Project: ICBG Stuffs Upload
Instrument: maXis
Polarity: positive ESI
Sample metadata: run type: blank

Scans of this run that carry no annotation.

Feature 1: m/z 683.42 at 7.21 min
#ProductMz;Rel. Int.
124.09;26.98
213.10;39.67
252.14;29.64
341.22;23.28
347.18;26.98
402.83;25.39
447.28;23.28
482.80;28.56
562.67;25.93
597.33;26.46
599.35;23.28
631.07;28.56
665.44;23.28
683.43;100.00

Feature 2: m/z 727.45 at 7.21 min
#ProductMz;Rel. Int.
104.11;40.94
139.05;30.88
152.59;43.63
219.14;29.54
248.17;33.54
301.24;34.89
326.89;32.89
431.87;31.54
434.85;33.54
504.79;41.60
546.37;30.20
593.74;39.60
724.76;28.86
727.47;100.00

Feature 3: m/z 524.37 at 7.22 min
#ProductMz;Rel. Int.
82.73;19.68
104.10;21.72
125.00;22.13
133.83;19.26
162.95;23.77
184.08;100.00
185.07;16.81
223.75;23.36
322.86;16.39
341.30;29.52
358.21;17.21
389.31;16.39
502.35;19.26
524.34;18.85

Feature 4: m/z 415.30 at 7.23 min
#ProductMz;Rel. Int.
148.43;21.37
168.05;14.50
208.09;15.65
230.92;14.12
282.86;7.64
284.89;11.45
295.23;10.30
300.91;17.55
302.88;14.88
311.90;13.75
345.36;6.49
379.24;9.92
415.24;11.07
415.31;100.00

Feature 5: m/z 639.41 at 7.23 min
#ProductMz;Rel. Int.
52.76;36.96
158.06;25.00
183.09;23.91
184.07;29.88
209.03;33.15
214.11;26.10
253.15;25.00
414.83;30.44
460.78;26.64
508.73;25.00
548.85;31.52
554.29;24.45
613.19;26.10
639.41;100.00

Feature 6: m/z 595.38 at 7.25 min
#ProductMz;Rel. Int.
222.91;38.65
243.12;28.22
257.14;31.91
263.13;27.00
303.14;27.61
331.18;31.91
345.84;31.91
376.20;27.00
398.80;30.05
591.38;30.05
592.32;30.05
595.26;32.52
595.38;100.00
595.46;44.17

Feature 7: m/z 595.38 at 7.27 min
#ProductMz;Rel. Int.
95.05;18.97
142.07;17.79
153.88;20.95
184.11;19.37
214.12;19.37
217.93;23.32
226.95;20.15
255.06;20.15
305.20;19.76
329.85;19.37
469.24;18.97
507.35;18.58
509.27;42.68
595.38;100.00

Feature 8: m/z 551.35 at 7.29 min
#ProductMz;Rel. Int.
67.59;17.31
103.82;18.08
179.08;18.46
184.09;17.31
186.24;17.69
218.08;19.23
247.14;17.69
259.11;18.08
265.84;16.92
289.13;16.92
411.95;18.85
451.95;17.31
495.30;17.31
551.35;100.00

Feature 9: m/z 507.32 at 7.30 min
#ProductMz;Rel. Int.
87.19;22.46
149.13;30.49
155.09;25.66
225.18;24.60
272.14;29.96
287.12;20.32
318.80;24.06
372.17;20.85
396.84;21.39
398.86;20.85
418.06;21.92
419.28;26.73
497.78;24.60
507.33;100.00

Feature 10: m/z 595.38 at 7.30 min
#ProductMz;Rel. Int.
132.98;36.13
135.00;36.96
140.96;43.70
274.95;42.02
321.11;44.53
340.34;44.53
354.16;35.30
374.18;39.50
405.35;37.82
453.24;43.70
470.25;41.19
569.44;35.30
595.37;100.00
595.40;81.49

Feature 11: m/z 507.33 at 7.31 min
#ProductMz;Rel. Int.
95.82;16.72
112.05;17.72
142.06;16.39
155.07;49.83
157.08;18.40
188.08;16.05
342.89;21.40
381.18;17.40
383.20;20.40
421.22;16.05
449.20;16.72
505.34;32.79
507.09;17.40
507.33;100.00

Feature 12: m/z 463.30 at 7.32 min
#ProductMz;Rel. Int.
76.78;14.86
127.04;19.20
199.09;15.58
215.10;17.40
227.10;17.03
237.31;17.75
240.91;15.58
252.36;15.22
260.81;18.12
277.14;15.22
351.92;15.58
377.22;14.14
460.83;17.03
463.30;100.00

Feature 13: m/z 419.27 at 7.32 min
#ProductMz;Rel. Int.
46.97;15.83
123.08;13.90
149.04;17.76
171.07;13.12
239.02;14.28
255.76;15.06
278.19;13.90
281.09;18.53
294.14;17.37
313.21;15.06
328.13;17.37
349.13;14.67
417.20;13.51
419.28;100.00

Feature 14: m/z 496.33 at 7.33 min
#ProductMz;Rel. Int.
109.10;35.79
123.05;39.99
139.07;41.06
143.41;46.31
144.27;36.84
158.96;38.94
203.92;49.46
243.09;45.26
296.20;48.41
340.18;35.79
432.86;54.74
456.36;39.99
496.32;100.00
496.41;39.99

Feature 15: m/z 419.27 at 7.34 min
#ProductMz;Rel. Int.
62.27;12.85
91.97;18.01
143.04;14.28
143.08;12.57
187.08;14.58
195.34;14.28
262.91;12.57
266.69;16.58
293.14;13.15
321.90;13.15
333.18;18.29
337.11;14.58
417.30;25.44
419.27;100.00

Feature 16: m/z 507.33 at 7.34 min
#ProductMz;Rel. Int.
133.00;26.98
155.06;28.56
246.12;24.87
256.89;17.46
279.16;19.04
324.86;28.05
328.83;23.80
367.15;17.99
412.28;20.63
415.70;24.87
438.20;19.04
468.25;21.17
505.35;30.69
507.33;100.00

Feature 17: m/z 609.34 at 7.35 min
#ProductMz;Rel. Int.
151.65;20.59
267.11;25.00
275.17;24.02
310.92;24.02
335.31;20.09
337.15;21.57
373.19;19.60
412.93;19.60
432.76;19.12
567.87;23.03
576.89;20.09
609.34;100.00
609.43;28.44
609.52;21.08

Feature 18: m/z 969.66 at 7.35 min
#ProductMz;Rel. Int.
122.48;59.57
224.44;46.80
288.92;98.93
517.27;55.32
540.17;50.00
578.91;50.00
621.28;57.47
724.76;47.88
755.72;51.07
773.22;60.64
829.63;57.47
967.51;47.88
969.67;100.00
969.80;52.15

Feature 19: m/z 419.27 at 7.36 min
#ProductMz;Rel. Int.
109.10;39.50
112.05;32.76
158.92;38.65
219.85;30.25
237.10;31.10
240.92;26.88
287.19;42.85
321.24;28.56
333.29;28.56
363.21;36.96
401.32;34.45
417.25;36.13
417.28;77.29
419.28;100.00

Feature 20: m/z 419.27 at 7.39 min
#ProductMz;Rel. Int.
146.98;30.40
177.09;39.21
221.11;28.44
289.10;4.90
294.18;28.44
321.15;18.63
399.29;41.19
399.34;26.46
417.26;28.44
417.29;29.42
417.37;43.14
419.17;19.60
419.28;100.00

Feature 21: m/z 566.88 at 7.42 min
#ProductMz;Rel. Int.
158.96;100.00
184.01;44.34
221.83;55.66
226.95;49.49
255.23;49.49
279.15;43.31
280.13;58.74
282.28;46.39
313.18;57.71
362.86;45.36
382.88;40.21
432.29;46.39
520.80;44.34
565.34;40.21

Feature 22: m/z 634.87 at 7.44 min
#ProductMz;Rel. Int.
127.04;42.07
137.01;40.19
158.97;48.61
184.07;45.80
226.95;76.61
226.96;100.00
277.18;42.99
303.23;47.66
321.21;54.20
362.91;41.11
562.32;42.07
615.43;40.19
618.38;42.07
631.52;41.11

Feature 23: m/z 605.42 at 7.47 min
#ProductMz;Rel. Int.
97.08;32.84
150.97;36.50
173.11;31.40
200.95;29.93
220.92;29.93
255.16;30.66
277.18;39.40
295.17;40.14
353.83;30.66
433.30;31.40
550.77;32.13
558.37;32.13
564.33;45.26
605.43;100.00

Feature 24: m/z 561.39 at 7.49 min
#ProductMz;Rel. Int.
81.91;39.53
87.11;32.25
147.09;38.72
173.99;45.97
205.15;44.36
222.90;41.14
238.46;32.25
305.21;38.72
355.22;31.45
410.92;35.47
467.28;38.72
473.26;32.25
559.31;32.25
561.39;100.00

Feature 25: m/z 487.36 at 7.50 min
#ProductMz;Rel. Int.
135.01;36.84
137.13;38.60
203.08;47.36
240.93;40.36
244.88;35.96
329.20;35.08
371.34;37.72
375.28;36.84
419.20;47.36
428.34;35.08
429.32;49.12
485.37;40.36
487.32;100.00
487.38;68.41

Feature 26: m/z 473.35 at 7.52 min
#ProductMz;Rel. Int.
106.29;17.27
118.90;27.22
132.47;20.42
200.88;18.32
203.08;23.56
205.94;16.75
213.10;17.27
301.13;17.27
306.16;25.66
316.18;18.32
415.26;18.32
471.32;16.24
473.16;20.42
473.34;100.00

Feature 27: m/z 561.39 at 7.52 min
#ProductMz;Rel. Int.
142.42;59.62
203.90;57.57
241.92;43.43
261.18;44.43
288.91;51.51
297.25;41.41
307.19;42.43
333.23;37.38
380.85;44.43
517.30;43.43
532.84;44.43
559.42;50.49
561.39;100.00
561.42;47.49

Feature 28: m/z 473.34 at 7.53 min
#ProductMz;Rel. Int.
113.50;10.71
189.76;8.87
263.12;9.40
264.91;13.32
277.22;10.97
329.20;13.84
350.20;15.93
364.15;8.87
375.25;9.92
415.26;13.32
429.32;10.44
470.76;9.14
473.34;100.00
473.42;15.41

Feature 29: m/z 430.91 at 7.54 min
#ProductMz;Rel. Int.
86.96;63.08
90.97;61.52
155.07;80.01
158.96;63.08
159.13;43.09
193.90;81.56
217.28;100.00
219.09;66.18
226.95;49.25
305.28;78.46
311.30;61.52
353.57;72.30
429.31;100.00
431.27;66.18

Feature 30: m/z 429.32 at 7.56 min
#ProductMz;Rel. Int.
90.98;7.64
158.96;20.69
164.49;7.64
226.96;14.28
235.14;13.31
262.92;8.37
283.12;7.64
300.87;9.85
306.90;9.61
311.31;11.33
359.13;7.88
371.22;8.87
372.15;8.87
429.31;100.00

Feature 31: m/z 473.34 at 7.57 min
#ProductMz;Rel. Int.
99.65;56.05
153.09;46.97
157.12;78.81
172.12;54.54
181.08;65.14
261.81;57.57
331.22;50.00
344.27;54.54
387.19;46.97
397.28;54.54
405.33;56.05
467.82;100.00
470.37;69.68
473.34;87.89

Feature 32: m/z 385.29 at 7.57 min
#ProductMz;Rel. Int.
139.11;17.05
143.09;14.75
198.14;15.21
203.08;7.84
203.15;7.37
232.92;16.13
247.12;17.52
294.40;19.36
349.31;15.21
381.69;14.28
383.13;8.76
383.51;4.61
385.29;100.00
385.37;25.81

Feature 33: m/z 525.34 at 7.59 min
#ProductMz;Rel. Int.
171.09;24.33
173.13;21.08
205.98;22.17
222.41;25.42
251.14;22.71
320.93;27.03
343.00;24.33
368.82;24.87
398.49;22.17
419.36;23.24
424.84;29.74
440.23;24.33
480.31;22.17
525.35;100.00

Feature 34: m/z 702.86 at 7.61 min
#ProductMz;Rel. Int.
158.97;71.53
163.07;32.91
184.08;25.32
215.36;25.32
223.10;31.64
226.95;100.00
294.95;31.64
351.94;26.59
449.24;34.81
461.78;29.13
592.16;25.95
601.50;26.59
640.43;27.86
699.48;50.63

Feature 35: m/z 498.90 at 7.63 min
#ProductMz;Rel. Int.
89.30;36.74
90.98;45.29
147.01;33.33
158.96;51.27
159.97;32.47
167.08;37.60
226.96;60.69
307.12;32.47
322.87;33.33
402.27;40.16
443.31;36.74
445.31;34.18
496.34;39.31
496.84;100.00

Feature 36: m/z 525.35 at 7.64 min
#ProductMz;Rel. Int.
151.15;32.79
175.15;24.00
181.08;28.00
184.08;46.41
252.89;32.79
305.26;30.40
342.89;29.59
387.23;27.20
419.34;38.40
441.30;37.60
482.40;28.00
522.28;29.59
525.27;37.60
525.35;100.00

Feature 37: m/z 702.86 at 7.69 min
#ProductMz;Rel. Int.
76.23;30.00
156.60;34.01
158.90;30.66
158.96;52.00
226.95;100.00
230.94;36.01
343.22;32.67
401.25;31.32
548.49;33.33
571.09;37.33
589.11;32.67
629.44;37.99
644.46;32.01
700.96;31.32

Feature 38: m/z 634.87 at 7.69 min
#ProductMz;Rel. Int.
47.93;39.53
90.52;36.43
111.08;38.77
158.97;91.46
226.95;100.00
230.93;31.01
237.15;34.89
267.10;38.77
336.86;32.57
359.01;30.22
421.81;31.79
433.19;32.57
618.37;50.39
632.30;31.01

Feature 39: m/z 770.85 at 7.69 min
#ProductMz;Rel. Int.
137.06;25.61
158.96;33.50
223.10;21.68
224.12;19.70
226.95;100.00
283.18;24.63
329.86;21.18
360.97;27.10
489.32;21.68
512.41;23.16
587.38;20.69
728.97;23.65
747.47;27.10
770.53;21.18

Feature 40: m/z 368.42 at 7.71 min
#ProductMz;Rel. Int.
55.92;8.12
60.29;15.31
123.04;15.31
140.16;17.50
184.08;13.75
222.21;10.31
235.13;11.25
243.01;9.06
276.24;9.06
312.83;5.62
358.96;9.06
365.15;5.94
366.83;8.44
368.43;100.00

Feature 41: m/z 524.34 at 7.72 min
#ProductMz;Rel. Int.
48.73;93.90
165.04;89.79
184.90;71.44
194.09;71.44
237.08;93.90
256.27;100.00
263.13;71.44
340.87;89.79
341.25;87.74
391.15;85.69
453.62;97.95
521.30;81.64
522.49;85.69
524.35;100.00

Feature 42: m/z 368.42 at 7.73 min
#ProductMz;Rel. Int.
90.66;8.50
115.16;5.61
235.13;10.67
243.07;4.52
252.06;7.96
255.56;2.35
324.34;4.34
334.60;7.96
334.65;6.51
346.99;5.79
348.77;5.61
368.43;100.00
368.59;1.45

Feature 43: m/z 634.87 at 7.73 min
#ProductMz;Rel. Int.
74.59;31.25
76.99;32.96
90.97;32.96
126.11;25.00
158.96;100.00
222.03;23.29
226.95;80.66
227.95;27.27
251.14;27.83
289.15;28.42
362.95;23.86
372.17;23.86
506.34;33.52
598.40;26.15

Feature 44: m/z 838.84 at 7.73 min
#ProductMz;Rel. Int.
114.09;31.15
141.85;29.52
148.52;25.15
158.97;26.78
226.95;100.00
237.11;25.15
294.94;38.26
371.16;27.32
476.00;27.32
531.47;27.32
566.91;26.22
583.46;25.15
641.81;26.78
728.74;27.32

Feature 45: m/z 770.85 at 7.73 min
#ProductMz;Rel. Int.
152.46;24.00
158.96;91.02
221.12;22.00
226.95;100.00
362.93;34.50
385.20;23.00
409.24;29.00
448.34;21.50
504.32;27.49
557.45;22.50
569.86;26.49
670.57;25.49
721.49;23.50
770.63;24.00

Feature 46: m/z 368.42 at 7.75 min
#ProductMz;Rel. Int.
65.67;4.92
66.84;3.69
67.01;4.00
95.56;20.31
161.06;14.47
214.89;11.38
229.00;13.23
240.95;6.15
266.32;6.77
324.31;3.69
326.22;15.70
366.24;5.85
368.43;100.00
368.49;15.38

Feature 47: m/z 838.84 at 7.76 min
#ProductMz;Rel. Int.
55.75;26.54
108.89;31.47
112.35;25.93
123.51;27.15
125.67;29.64
158.97;72.85
226.95;100.00
226.98;47.53
227.95;26.54
245.89;26.54
305.00;27.15
349.12;30.25
362.93;70.36
461.38;25.93

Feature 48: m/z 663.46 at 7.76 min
#ProductMz;Rel. Int.
226.95;54.64
251.12;56.98
252.89;48.83
303.15;48.83
389.27;51.17
445.39;54.64
495.26;100.00
552.78;47.68
574.32;54.64
637.09;53.47
639.43;47.68
660.98;52.34
663.46;79.05
663.49;62.79

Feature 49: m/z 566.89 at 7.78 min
#ProductMz;Rel. Int.
90.98;20.78
158.96;32.47
206.31;17.75
226.95;100.00
291.12;16.88
294.95;16.46
302.21;22.95
320.23;20.78
322.87;26.42
340.90;23.38
345.27;18.62
382.23;18.62
564.32;21.22
564.64;20.78

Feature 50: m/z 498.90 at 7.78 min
#ProductMz;Rel. Int.
133.09;25.78
158.97;100.00
162.94;30.20
226.96;27.05
301.91;23.27
307.27;25.15
319.25;25.15
322.85;25.15
344.85;23.90
363.23;22.01
422.25;29.57
453.23;33.33
467.19;30.81
496.34;27.05

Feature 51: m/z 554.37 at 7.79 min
#ProductMz;Rel. Int.
162.94;25.63
226.95;26.25
263.14;21.88
280.91;21.88
296.26;23.75
319.18;21.88
361.22;26.88
369.33;25.00
430.78;34.38
486.30;25.00
554.19;22.50
554.31;23.12
554.38;100.00
554.46;21.88

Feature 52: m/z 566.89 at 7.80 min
#ProductMz;Rel. Int.
84.31;20.18
126.24;23.39
139.90;21.11
158.96;100.00
159.96;18.35
164.15;21.56
176.97;16.52
226.95;83.94
235.13;19.73
265.14;25.22
269.09;28.44
353.15;18.81
360.88;19.26
567.16;17.43

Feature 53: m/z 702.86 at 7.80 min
#ProductMz;Rel. Int.
119.44;31.67
158.97;100.00
184.07;35.40
193.09;27.95
208.38;32.30
226.95;82.62
273.07;32.91
273.15;30.44
281.61;31.67
362.93;45.34
366.89;34.79
431.38;32.30
699.99;29.20
700.49;29.20

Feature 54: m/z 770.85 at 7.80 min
#ProductMz;Rel. Int.
53.91;19.57
132.84;22.61
140.43;24.78
146.22;20.43
158.96;33.47
185.01;20.00
222.92;22.61
226.95;100.00
324.53;20.87
333.28;22.61
345.24;20.43
402.25;21.30
425.14;19.57
723.54;20.00

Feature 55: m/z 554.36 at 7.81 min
#ProductMz;Rel. Int.
161.10;22.42
251.01;15.25
253.66;15.25
263.13;15.25
317.20;16.14
327.24;20.63
331.16;18.38
340.57;17.93
349.20;18.38
359.67;16.14
363.21;19.73
497.43;16.14
540.81;18.38
554.37;100.00

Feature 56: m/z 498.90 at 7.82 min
#ProductMz;Rel. Int.
89.69;82.72
140.07;59.62
161.01;80.77
181.05;61.54
213.19;86.57
221.08;100.00
226.94;78.88
243.57;65.38
249.18;75.03
326.17;73.08
366.83;75.03
415.26;75.03
441.32;67.34
497.33;67.34

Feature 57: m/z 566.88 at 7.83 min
#ProductMz;Rel. Int.
59.47;21.88
154.06;22.91
158.96;100.00
167.11;20.84
193.10;18.75
215.10;22.40
226.96;39.06
242.92;25.00
255.06;24.48
293.15;22.40
360.85;21.88
390.85;20.31
406.91;25.51
425.21;20.84

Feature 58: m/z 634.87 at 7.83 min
#ProductMz;Rel. Int.
63.70;23.46
90.98;22.90
99.99;21.79
158.96;100.00
160.96;22.90
205.11;22.90
226.95;60.89
226.98;23.46
257.14;31.27
361.19;25.71
367.30;22.90
389.26;25.15
501.13;22.35
612.40;30.18

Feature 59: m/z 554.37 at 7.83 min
#ProductMz;Rel. Int.
101.06;19.42
214.99;20.67
371.24;14.47
418.16;18.18
424.80;18.18
489.34;15.28
521.33;19.01
551.36;16.53
551.66;16.11
552.34;14.88
552.36;16.53
552.64;14.88
554.27;14.47
554.37;100.00

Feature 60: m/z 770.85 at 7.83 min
#ProductMz;Rel. Int.
142.26;26.66
158.96;82.42
177.76;30.91
184.07;27.27
188.95;24.85
226.95;100.00
294.93;28.49
297.11;24.85
362.93;56.35
363.96;26.05
415.23;26.66
437.91;29.69
519.05;26.66
591.36;25.46
